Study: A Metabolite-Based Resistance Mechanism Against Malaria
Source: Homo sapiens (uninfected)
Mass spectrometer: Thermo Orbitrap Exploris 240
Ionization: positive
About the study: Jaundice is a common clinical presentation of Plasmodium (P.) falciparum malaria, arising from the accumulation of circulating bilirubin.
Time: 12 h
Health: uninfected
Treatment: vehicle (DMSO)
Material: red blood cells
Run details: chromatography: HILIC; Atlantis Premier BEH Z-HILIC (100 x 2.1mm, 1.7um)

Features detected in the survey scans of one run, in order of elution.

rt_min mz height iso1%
11.86 843.497 9.5e4 -
11.86 357.230 9.0e4 -
11.86 394.112 9.0e4 -
11.86 741.064 7.2e4 -
11.86 735.048 6.1e4 -
11.88 194.117 4.2e5 -
11.88 482.091 4.1e5 16
11.88 797.053 1.2e5 -
11.88 890.646 1.1e5 -
11.88 179.627 9.5e4 -
11.88 799.421 6.0e4 -
11.89 138.058 1.4e5 -
11.89 350.051 1.4e5 -
11.89 88.039 8.7e4 -
11.89 520.038 8.7e4 -
11.89 486.104 8.0e4 -
11.89 233.067 7.3e4 -
11.89 178.008 5.9e4 -
11.91 273.988 1.4e5 -
11.91 232.961 1.1e5 -
11.92 205.082 7.0e4 -
11.94 118.086 4.2e5 -
11.94 408.991 9.6e4 -
11.95 336.140 1.9e5 -
11.97 249.108 1.3e5 -
12.00 115.123 3.3e5 -
12.00 757.401 7.7e4 -
12.02 335.063 1.2e5 16
12.08 175.144 4.8e5 12
12.08 110.071 1.7e5 -
12.08 504.123 1.6e5 20
12.08 200.040 9.0e4 -
12.08 526.105 6.4e4 -
12.09 178.058 2.6e5 -
12.09 161.093 1.0e5 -
12.11 194.117 3.7e5 -
12.11 254.993 2.4e5 -
12.11 115.088 2.1e5 -
12.11 261.013 9.4e4 -
12.11 274.103 8.7e4 -
12.11 258.002 7.7e4 -
12.11 441.191 6.2e4 -
12.12 797.000 1.4e5 -
12.12 184.079 1.1e5 -
12.12 157.074 6.8e4 -
12.14 425.196 5.9e4 -
12.16 75.100 5.2e5 -
12.16 890.646 2.2e5 -
12.16 797.158 1.1e5 -
12.16 203.223 8.3e4 -
12.16 260.196 7.4e4 -
12.17 189.153 1.2e5 -
12.17 841.055 7.8e4 -
12.17 189.152 5.9e4 -
12.20 843.498 6.8e4 29
12.20 759.552 6.4e4 -
12.22 130.086 2.1e5 -
12.22 574.094 7.3e4 -
12.22 799.370 6.5e4 -
12.26 841.612 9.6e4 -
12.26 73.791 7.5e4 -
12.28 656.882 6.0e4 -
12.29 841.222 2.4e5 -
12.29 797.053 1.8e5 -
12.29 890.882 1.7e5 -
12.29 797.000 1.6e5 -
12.29 797.211 1.3e5 -
12.29 657.372 8.3e4 66
12.29 796.894 7.9e4 -
12.29 799.264 6.9e4 -
12.29 702.071 6.8e4 -
12.29 757.401 6.0e4 -
12.29 759.301 5.9e4 -
12.31 686.097 4.2e5 23
12.31 194.117 3.7e5 -
12.31 73.791 2.0e5 -
12.31 891.000 1.2e5 -
12.31 708.079 8.0e4 -
12.31 843.778 7.8e4 -
12.31 890.469 7.4e4 -
12.32 263.052 1.1e5 -
12.32 797.423 7.0e4 -
12.34 890.528 9.1e4 -
12.37 309.227 5.8e4 -
12.37 606.083 5.8e4 -
12.39 757.250 6.7e4 -
12.39 799.422 6.4e4 -
12.39 843.888 6.4e4 -
12.40 890.941 1.3e5 14
12.40 799.316 7.4e4 -
12.42 757.150 7.7e4 -
12.42 300.062 6.7e4 -
12.45 841.611 1.1e5 -
12.46 890.764 2.7e5 -
12.46 797.106 2.0e5 -
12.46 843.666 8.0e4 -
12.46 843.722 6.4e4 -
12.48 843.834 6.1e4 -
12.48 797.528 5.9e4 -
12.49 796.894 1.0e5 -
12.49 205.154 1.0e5 -
12.49 796.841 8.1e4 -
12.51 841.166 2.2e5 9
12.51 841.445 2.1e5 23
12.51 841.389 2.0e5 -
12.51 841.667 9.6e4 -
12.53 147.168 1.2e5 -
12.53 144.982 7.3e4 -
12.57 274.103 6.8e4 -
12.59 191.066 6.2e4 -
12.60 494.811 2.9e5 -
12.60 303.883 1.8e5 -
12.60 158.961 6.7e4 -
12.67 799.157 6.3e4 -
12.70 799.527 5.8e4 -
12.71 194.117 3.3e5 -
12.76 188.175 7.8e4 -
12.79 167.012 4.1e5 7
12.79 799.264 8.9e4 -
12.81 243.157 1.9e5 28
12.82 890.588 2.0e5 -
12.84 757.100 7.4e4 -
12.85 796.947 1.6e5 -
12.87 893.351 5.7e4 -
12.88 841.724 8.3e4 58
12.88 759.401 5.7e4 -
12.91 843.555 9.9e4 -
12.91 103.123 8.3e4 -
12.91 129.138 6.5e4 -
12.91 843.443 6.1e4 78
12.93 757.201 1.0e5 -
12.96 399.144 3.9e5 12
12.98 759.251 7.4e4 -
12.98 840.665 5.9e4 -
12.99 495.101 5.9e4 -
13.01 175.112 7.8e4 -
13.02 799.581 6.0e4 -
13.04 70.065 1.8e5 -
13.04 846.665 7.3e4 -
13.05 175.113 2.1e5 -
13.05 841.667 1.3e5 30
13.05 112.087 8.3e4 -
13.05 721.239 6.4e4 -
13.07 841.166 3.0e5 -
13.07 757.101 1.5e5 -
13.07 797.369 1.3e5 -
13.07 779.517 1.2e5 -
13.07 779.608 9.4e4 -
13.07 242.641 7.5e4 -
13.07 129.113 7.4e4 -
13.07 838.776 6.4e4 -
13.07 506.996 6.2e4 -
13.07 730.835 6.1e4 -
13.07 893.293 5.9e4 -
13.08 349.230 5.5e5 15
13.08 116.070 3.1e5 -
13.08 180.135 2.8e5 -
13.08 158.092 2.2e5 -
13.08 70.065 2.1e5 -
13.08 890.528 2.0e5 -
13.08 447.207 1.8e5 -
13.08 355.250 1.6e5 -
13.08 891.058 1.6e5 -
13.08 157.108 1.4e5 -
13.08 852.306 1.2e5 -
13.08 799.105 1.2e5 -
13.08 567.165 1.2e5 -
13.08 846.943 1.0e5 -
13.08 182.136 9.1e4 -
13.08 893.176 6.5e4 -
13.08 427.989 6.4e4 -
13.08 371.212 6.2e4 -
13.10 197.100 3.2e5 -
13.10 130.097 2.3e5 -
13.10 797.211 2.0e5 -
13.10 757.400 1.8e5 -
13.10 757.451 1.5e5 -
13.10 797.317 1.4e5 37
13.10 213.074 1.1e5 -
13.10 843.835 1.1e5 -
13.10 896.410 9.9e4 -
13.10 857.267 9.8e4 65
13.10 852.138 8.8e4 80
13.10 779.699 8.3e4 -
13.10 469.189 8.0e4 -
13.10 891.411 7.9e4 -
13.10 840.387 7.7e4 -
13.10 838.720 6.5e4 -
13.10 523.165 6.2e4 -
13.10 840.611 6.0e4 -
13.11 295.077 2.8e5 -
13.11 890.882 2.5e5 -
13.11 127.098 9.8e4 -
13.11 375.223 9.5e4 -
13.11 846.720 9.5e4 -
13.11 896.468 9.2e4 -
13.11 311.051 8.3e4 -
13.11 779.791 7.8e4 -
13.11 273.138 6.8e4 -
13.13 896.704 7.9e4 -
13.13 857.568 7.5e4 -
13.13 188.115 6.3e4 -
13.15 757.151 9.7e4 -
13.15 893.412 6.7e4 -
13.16 190.957 1.3e5 -
13.16 218.984 9.8e4 -
13.16 393.338 6.7e4 -
13.18 236.957 6.1e4 -
13.18 508.002 5.9e4 -
13.19 194.117 4.5e5 -
13.19 430.861 2.5e5 -
13.19 188.957 1.5e5 -
13.19 332.884 1.1e5 -
13.19 275.934 8.4e4 -
13.19 294.905 7.8e4 -
13.19 371.036 6.5e4 -
13.21 249.071 1.4e5 -
13.21 392.881 8.3e4 -
13.22 373.911 1.0e5 -
13.22 528.838 8.1e4 -
13.22 414.863 7.1e4 -
13.24 335.931 8.3e4 -
13.24 452.843 8.2e4 -
13.24 293.907 5.9e4 -
13.25 431.072 4.8e5 12
13.25 797.317 1.5e5 -
13.25 798.368 7.1e4 -
13.27 308.064 1.1e5 -
13.27 759.552 6.7e4 -
13.27 237.954 6.1e4 -
13.30 896.350 7.5e4 -
13.32 757.551 7.3e4 -
13.38 89.097 1.9e5 -
13.38 896.587 7.9e4 -
13.38 757.050 6.9e4 -
13.39 84.081 5.1e5 6
13.39 130.086 4.4e5 -
13.39 169.094 1.4e5 -
13.39 175.115 7.5e4 -
13.39 842.444 6.0e4 -
13.41 136.106 1.4e5 -
13.41 152.129 7.7e4 -
13.41 132.076 7.3e4 -
13.44 721.335 1.2e5 -
13.44 846.609 6.4e4 -
13.47 843.944 7.5e4 -
13.49 757.552 6.1e4 -
13.52 759.351 9.6e4 -
13.52 425.196 8.3e4 -
13.52 278.880 6.7e4 -
13.53 757.201 1.6e5 -
13.53 205.118 1.4e5 -
13.53 759.501 7.5e4 -
13.53 799.580 6.8e4 -
13.53 233.185 5.9e4 -
13.55 375.321 2.2e5 21
13.55 262.139 1.1e5 -
13.55 262.906 9.8e4 -
13.55 241.031 7.3e4 -
13.55 249.045 6.4e4 -
13.55 842.222 6.2e4 -
13.56 759.652 6.1e4 -
13.56 794.892 6.1e4 -
13.58 349.207 1.0e5 -
13.58 798.368 8.0e4 -
13.58 840.887 5.9e4 -
13.60 118.086 5.0e5 -
13.60 489.114 1.3e5 -
13.60 273.253 5.8e4 -
13.61 759.250 9.4e4 -
13.61 796.210 8.3e4 -
13.61 843.889 8.2e4 -
13.61 889.822 6.0e4 -
13.63 337.171 1.5e5 -
13.63 842.386 7.5e4 -
13.63 846.665 7.4e4 -
13.63 797.580 5.8e4 -
13.64 802.208 7.9e4 -
13.64 723.240 5.8e4 -
13.66 840.387 8.0e4 -
13.66 891.939 7.8e4 -
13.67 759.551 1.1e5 -
13.69 840.942 1.4e5 -
13.69 374.300 1.0e5 -
13.69 794.629 6.5e4 -
13.70 841.612 2.9e5 -
13.70 351.205 2.1e5 -
13.70 893.057 1.2e5 -
13.70 839.332 7.9e4 -
13.70 887.405 6.6e4 -
13.72 842.831 1.1e5 -
13.72 757.001 9.3e4 -
13.72 843.944 8.3e4 -
13.72 794.788 7.9e4 -
13.72 887.350 7.7e4 -
13.72 837.941 7.5e4 87
13.72 723.334 6.4e4 -
13.73 147.162 1.4e5 -
13.73 841.779 1.3e5 -
13.73 133.100 1.2e5 -
13.73 373.014 1.1e5 -
13.73 842.222 1.1e5 82
13.73 892.057 8.6e4 -
13.73 896.822 8.6e4 -
13.73 798.894 7.4e4 -
13.73 892.410 7.3e4 -
13.73 800.049 6.3e4 -
13.73 888.819 5.9e4 -
13.75 721.383 1.4e5 -
13.75 483.122 1.2e5 -
13.75 798.264 1.1e5 -
13.75 857.368 1.0e5 -
13.75 401.110 9.7e4 -
13.75 146.161 9.7e4 -
13.75 177.061 8.6e4 -
13.75 217.049 7.4e4 -
13.75 112.112 7.4e4 -
13.75 797.631 6.9e4 -
13.75 322.104 6.5e4 -
13.75 321.106 5.9e4 -
13.75 603.080 5.9e4 -
13.76 203.223 3.8e5 -
13.76 117.074 2.8e5 -
13.76 138.114 2.1e5 -
13.76 840.999 2.1e5 -
13.76 799.316 1.9e5 -
13.76 134.094 1.8e5 -
13.76 265.187 1.6e5 -
13.76 218.186 1.4e5 -
13.76 146.162 1.2e5 -
13.76 891.998 1.2e5 -
13.76 385.145 1.1e5 -
13.76 155.079 1.0e5 -
13.76 275.037 9.5e4 -
13.76 121.087 8.4e4 -
13.76 146.169 8.4e4 -
13.76 844.885 7.0e4 -
13.76 891.704 6.6e4 -
13.76 839.829 5.9e4 -
13.76 420.080 5.7e4 -
13.78 72.081 4.1e5 -
13.78 129.138 2.9e5 -
13.78 757.602 1.8e5 -
13.78 893.293 1.2e5 -
13.78 245.233 1.1e5 -
13.78 846.887 1.1e5 -
13.78 842.165 1.0e5 -
13.78 896.410 9.9e4 -
13.78 758.400 8.3e4 -
13.78 794.893 7.7e4 -
13.78 277.104 7.3e4 -
13.78 846.608 7.3e4 -
13.78 838.997 7.0e4 -
13.80 797.421 2.2e5 -
13.80 842.721 1.7e5 -
13.80 798.212 1.7e5 -
13.80 896.586 1.6e5 -
13.80 893.411 1.4e5 -
13.80 896.703 1.1e5 -
13.80 896.349 1.1e5 -
13.80 837.218 6.4e4 -
13.80 837.998 6.3e4 -
13.80 891.293 6.2e4 -
13.80 887.998 6.2e4 -
13.80 893.587 5.9e4 -
13.81 103.123 7.8e4 -
13.81 850.447 7.7e4 -
13.81 847.052 7.0e4 -
13.81 800.208 7.0e4 -
13.83 374.300 1.2e5 -
13.84 800.261 8.4e4 -
13.87 100.112 1.7e5 -
13.87 846.720 6.7e4 -
13.89 846.776 1.1e5 -
13.89 840.722 6.7e4 -
13.89 838.108 6.7e4 -
13.91 347.166 1.2e5 -
13.91 896.467 1.2e5 -
13.92 797.580 8.7e4 -
13.92 721.477 8.6e4 -
13.92 262.906 6.4e4 -
13.92 846.998 6.4e4 -
13.92 888.057 6.2e4 -
13.94 797.840 7.4e4 -
13.94 847.108 6.4e4 -
13.95 844.606 1.0e5 -
13.95 779.790 9.0e4 -
13.95 805.633 7.4e4 -
13.95 839.721 6.3e4 118
13.97 335.192 2.2e5 -
13.97 842.498 1.9e5 -
13.97 842.554 1.4e5 -
13.97 779.517 9.2e4 -
13.97 840.665 8.9e4 -
13.97 142.948 7.8e4 -
13.97 800.103 6.9e4 -
13.97 896.821 6.4e4 -
13.97 505.152 6.1e4 -
13.98 847.994 7.9e4 -
13.98 802.314 7.6e4 -
